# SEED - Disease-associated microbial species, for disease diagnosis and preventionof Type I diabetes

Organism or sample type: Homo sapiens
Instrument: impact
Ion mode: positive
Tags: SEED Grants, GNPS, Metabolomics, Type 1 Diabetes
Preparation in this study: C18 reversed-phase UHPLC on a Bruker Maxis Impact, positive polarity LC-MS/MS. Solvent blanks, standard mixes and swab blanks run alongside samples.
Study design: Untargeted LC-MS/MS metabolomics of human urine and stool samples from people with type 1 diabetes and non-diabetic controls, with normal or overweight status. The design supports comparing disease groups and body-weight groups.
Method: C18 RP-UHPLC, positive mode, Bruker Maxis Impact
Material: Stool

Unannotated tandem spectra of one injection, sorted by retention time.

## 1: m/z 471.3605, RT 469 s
95.085 8.8
109.100 7.6
121.099 8.3
125.096 7.4
173.132 6.8
251.050 55.1
307.106 30.4
363.173 49.4
383.330 26.6
384.341 12.6
385.338 7.1
413.326 12.7
423.337 8.1
425.340 39.3
426.342 12.8
435.328 8.3
453.339 100.0
454.339 31.1
455.352 10.1
468.333 7.1
469.346 50.1

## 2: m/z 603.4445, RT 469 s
243.123 0.6
261.113 0.9
283.263 0.5
337.109 0.6
365.137 1.8
465.340 0.6
561.366 0.6
567.286 0.5
570.370 1.4
570.879 0.8
571.373 0.7
578.851 0.5
600.363 1.2
600.413 0.9
601.379 3.2
601.425 3.3
601.885 1.2
603.445 100.0

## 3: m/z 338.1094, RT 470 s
98.976 64.8
116.986 60.2
131.088 18.7
145.103 51.7
158.996 81.3
159.116 32.0
161.134 15.3
173.132 15.9
177.007 59.0
185.134 15.1
215.026 15.1
338.111 100.0

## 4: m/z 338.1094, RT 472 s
98.978 22.8
116.984 10.8
158.997 17.3
159.117 10.8
177.007 32.4
338.108 100.0

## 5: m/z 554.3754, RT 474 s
89.060 0.6
133.085 0.7
175.135 0.5
505.338 0.5
551.378 3.6
551.863 0.9
552.374 1.6
554.375 100.0

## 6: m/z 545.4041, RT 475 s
337.104 0.8
542.376 0.8
543.330 0.5
543.383 0.9
545.404 100.0

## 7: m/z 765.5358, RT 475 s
449.304 6.6
450.311 1.8
451.312 0.5
762.508 0.6
763.505 0.8
765.536 100.0

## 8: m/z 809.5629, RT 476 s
337.105 1.6
495.257 1.3
806.553 1.0
807.520 1.6
807.989 0.5
809.563 100.0

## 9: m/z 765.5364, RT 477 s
337.109 0.8
449.305 7.9
450.307 2.3
762.466 0.8
762.542 0.7
763.464 0.7
763.514 1.4
765.537 100.0

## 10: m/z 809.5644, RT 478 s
133.088 0.6
184.070 1.1
234.953 0.7
293.211 0.6
337.107 3.3
338.107 0.7
365.137 0.7
383.319 0.5
411.367 0.6
437.233 0.6
449.300 1.0
450.302 0.5
466.330 0.5
477.339 0.9
493.326 0.6
494.340 0.6
495.257 3.3
495.337 0.6
496.260 1.2
805.530 0.8
805.592 0.8
806.460 0.8
806.529 2.6
807.011 0.7
807.464 1.5
807.544 3.3
809.563 100.0

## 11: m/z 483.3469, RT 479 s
133.089 4.5
161.065 5.0
161.098 6.4
203.146 4.5
411.361 5.6
480.273 9.7
480.351 18.9
481.264 8.6
481.320 27.9
483.348 100.0

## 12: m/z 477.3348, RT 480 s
124.119 1.5
251.047 20.9
252.049 3.1
307.110 18.6
308.116 3.9
363.170 18.9
364.178 3.3
419.236 2.8
474.330 2.8
475.308 8.4
477.336 100.0

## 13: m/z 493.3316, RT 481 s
89.060 1.8
133.086 1.9
177.113 1.6
222.907 1.5
283.176 2.8
363.176 1.8
411.366 1.4
419.241 1.4
429.340 1.8
439.197 6.0
440.199 1.8
441.219 3.5
449.308 13.8
450.308 5.4
491.335 14.9
493.331 100.0

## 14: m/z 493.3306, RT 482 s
89.060 2.2
133.087 4.3
147.119 1.9
177.115 2.6
240.916 2.9
283.178 3.0
383.136 3.0
385.147 5.0
429.338 2.3
439.191 9.2
440.198 3.3
441.214 11.0
442.212 1.8
449.304 28.9
450.304 16.3
467.316 3.1
468.317 2.5
490.295 1.8
490.327 2.2
491.334 19.9
493.330 100.0

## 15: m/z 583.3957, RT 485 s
89.060 1.4
117.090 0.6
133.087 1.7
177.114 0.7
267.157 1.0
580.384 1.2
580.883 1.0
581.365 1.5
581.427 0.9
583.395 100.0

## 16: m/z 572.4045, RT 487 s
87.045 11.3
117.092 63.9
175.135 24.4
233.174 22.9
255.163 11.2
261.111 48.6
313.197 13.6
331.209 8.9
337.107 74.1
369.357 11.4
371.240 12.7
389.253 45.1
390.253 10.5
429.284 20.2
447.297 38.5
460.816 11.3
487.316 12.4
505.333 24.2
506.337 10.9
563.378 24.0
569.396 100.0
569.863 33.8
570.410 55.6
570.465 9.9

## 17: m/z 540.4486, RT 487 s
227.089 12.3
337.108 13.3
441.219 15.8
497.282 100.0
498.286 20.0
537.345 71.4
538.345 68.2

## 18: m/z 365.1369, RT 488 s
90.977 11.3
105.034 4.4
158.967 4.3
243.102 10.8
300.885 6.5
363.372 6.7
365.136 100.0

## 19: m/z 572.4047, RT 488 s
117.090 26.5
123.122 6.6
161.137 6.7
175.133 22.0
177.115 8.5
233.173 6.3
261.108 21.8
313.203 8.5
331.207 10.5
337.105 34.8
365.140 9.0
368.355 10.2
369.359 10.3
389.251 29.9
429.287 6.6
447.294 17.9
448.299 7.9
487.336 8.1
505.345 19.4
563.377 17.3
564.375 5.8
569.405 100.0
569.865 15.7
570.409 49.3

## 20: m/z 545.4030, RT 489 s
337.105 12.4
338.111 3.0
542.372 4.2
542.419 2.3
543.283 2.0
543.348 6.9
543.392 15.0
545.404 100.0

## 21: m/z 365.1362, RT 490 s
90.977 6.7
300.886 5.1
365.138 100.0

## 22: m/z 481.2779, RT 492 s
423.393 4.3
425.220 10.8
443.351 5.7
478.329 3.8
479.307 14.5
479.347 17.7
481.279 100.0

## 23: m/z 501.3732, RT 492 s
158.963 5.2
226.952 3.4
362.856 2.4
463.322 8.1
481.328 10.4
498.284 4.0
499.311 7.7
499.364 18.4
501.376 100.0

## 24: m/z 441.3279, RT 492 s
159.119 4.8
285.183 4.8
340.287 4.5
423.321 10.0
424.334 4.2
425.330 4.2
439.235 4.6
439.319 4.9
441.321 100.0

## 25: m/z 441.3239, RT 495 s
109.102 5.8
133.105 4.4
145.104 5.2
147.116 5.7
191.112 7.3
217.192 9.3
240.920 6.2
423.326 13.6
424.332 7.0
427.354 6.0
439.314 7.8
441.320 100.0

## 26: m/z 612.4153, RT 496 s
99.083 0.7
117.091 1.2
175.137 1.4
179.069 1.0
269.137 0.8
317.172 1.2
337.109 0.8
431.104 0.9
487.170 0.9
609.346 2.0
609.411 7.7
609.862 1.4
609.912 4.8
610.411 3.7
612.416 100.0

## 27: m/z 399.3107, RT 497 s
215.025 5.3
397.299 28.3
399.308 100.0

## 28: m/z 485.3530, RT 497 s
95.084 4.1
309.281 4.5
443.312 7.8
482.351 6.9
483.347 22.6
485.349 100.0

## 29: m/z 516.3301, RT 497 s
475.315 9.1
513.346 65.3
514.317 28.5
514.347 36.2
516.328 100.0

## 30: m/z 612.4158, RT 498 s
117.092 0.5
269.138 0.9
283.264 0.6
315.100 1.2
317.174 1.2
389.254 0.5
447.286 0.5
561.241 0.7
576.394 0.5
609.354 1.5
609.408 3.9
609.910 1.9
610.346 0.8
610.402 1.8
612.416 100.0

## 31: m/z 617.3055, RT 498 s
167.068 9.7
179.068 11.2
195.062 6.2
259.034 14.4
269.136 19.0
270.138 4.6
275.030 8.5
289.942 5.3
315.098 31.1
316.099 5.2
317.175 22.0
318.179 4.3
331.095 5.5
333.107 7.2
351.146 4.6
351.962 7.1
389.169 5.9
393.967 11.4
413.987 7.1
415.974 10.0
455.987 8.2
457.985 6.5
475.995 16.0
477.990 24.1
515.241 5.2
540.007 75.0
543.233 6.1
558.018 24.5
561.243 18.6
562.250 7.1
613.422 16.5
613.920 62.5
614.429 48.0
614.885 4.5
615.435 31.8
617.305 100.0

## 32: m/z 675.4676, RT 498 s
337.104 17.7
338.107 2.5
349.176 1.8
365.135 37.3
366.140 7.3
671.943 1.6
672.437 22.2
672.661 1.5
672.943 15.6
673.484 21.2
673.911 1.8
673.949 1.8
675.467 100.0

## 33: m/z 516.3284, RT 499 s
109.102 10.0
309.274 9.5
477.339 19.3
513.340 40.5
514.362 19.9
516.333 100.0

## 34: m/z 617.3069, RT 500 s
159.023 2.3
177.028 4.3
179.069 12.8
195.061 2.3
259.034 10.0
269.137 25.8
270.140 3.5
275.028 7.1
289.942 2.4
315.098 30.4
316.102 3.8
317.173 4.0
331.093 7.2
331.952 3.5
333.109 6.5
351.140 3.1
389.173 11.9
393.969 5.0
413.975 3.6
415.978 4.0
455.987 3.7
457.982 3.0
475.988 5.3
477.991 8.0
487.170 5.0
515.239 4.8
540.005 27.6
543.231 9.7
558.021 11.3
561.244 11.5
562.249 4.0
613.418 12.4
613.920 38.4
614.427 25.2
615.432 13.2
617.308 100.0

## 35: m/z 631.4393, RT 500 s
288.925 1.4
331.212 1.6
333.205 1.2
335.224 1.9
389.249 1.3
505.293 1.3
536.303 1.4
627.925 1.3
628.417 18.5
628.862 2.2
628.915 7.5
629.318 1.4
629.417 12.4
629.456 19.3
629.913 1.3
631.439 100.0

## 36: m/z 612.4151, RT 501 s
179.069 0.6
259.035 0.6
269.135 0.8
315.096 0.7
317.170 1.0
609.334 1.1
609.412 1.9
609.911 0.7
610.341 0.7
610.419 0.9
612.416 100.0

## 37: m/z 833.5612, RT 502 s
133.087 0.8
177.115 0.5
309.277 1.3
310.283 0.9
735.528 1.2
829.518 0.9
829.560 0.8
830.595 1.3
831.016 0.9
831.540 2.1
831.976 0.5
832.025 0.8
833.561 100.0

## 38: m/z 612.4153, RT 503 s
117.092 0.6
175.133 0.5
315.098 0.6
317.173 0.5
389.161 0.5
389.254 0.6
609.343 1.1
609.406 1.9
609.844 0.7
609.912 0.7
610.422 0.7
612.415 100.0

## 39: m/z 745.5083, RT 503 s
310.282 0.7
742.458 0.5
743.482 1.3
745.509 100.0

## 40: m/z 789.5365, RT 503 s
309.279 0.7
310.283 1.0
311.288 0.6
337.104 1.7
365.133 1.0
445.228 0.6
475.317 0.8
476.325 0.5
477.336 0.5
551.319 0.9
785.550 0.5
786.480 0.6
786.529 1.1
787.462 0.9
787.516 1.7
787.945 0.5
789.535 100.0
